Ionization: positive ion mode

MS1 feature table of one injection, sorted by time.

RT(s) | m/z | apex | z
9 | 186.958 | 2.6e1 | -
10 | 117.938 | 2.2e1 | -
15 | 113.962 | 5.5e1 | 1
15 | 128.952 | 3.6e1 | -
16 | 186.959 | 2.6e1 | -
29 | 143.957 | 2.3e1 | -
33 | 186.960 | 2.5e1 | -
33 | 145.932 | 2.2e1 | -
36 | 186.956 | 2.4e1 | -
38 | 117.933 | 2.0e1 | -
41 | 146.165 | 5.2e1 | -
42 | 752.858 | 6.7e1 | -
42 | 299.901 | 6.7e1 | -
42 | 231.922 | 6.3e1 | -
42 | 725.857 | 5.5e1 | -
42 | 297.944 | 5.0e1 | -
42 | 271.943 | 3.8e1 | -
42 | 468.905 | 3.6e1 | -
42 | 982.797 | 3.3e1 | -
42 | 153.035 | 2.9e1 | -
42 | 605.854 | 2.8e1 | -
42 | 1101.774 | 2.3e1 | -
42 | 855.329 | 2.2e1 | -
42 | 604.856 | 2.2e1 | -
43 | 582.885 | 9.1e1 | -
43 | 869.833 | 8.6e1 | -
43 | 451.898 | 8.2e1 | -
43 | 753.855 | 7.3e1 | -
43 | 757.837 | 7.0e1 | -
43 | 840.836 | 6.5e1 | -
43 | 867.831 | 6.4e1 | -
43 | 615.868 | 6.4e1 | 1
43 | 682.818 | 5.8e1 | -
43 | 724.859 | 5.8e1 | -
43 | 698.858 | 5.4e1 | -
43 | 110.316 | 5.0e1 | -
43 | 112.969 | 5.0e1 | -
43 | 538.881 | 4.6e1 | -
43 | 129.041 | 4.1e1 | -
43 | 843.821 | 3.9e1 | 1
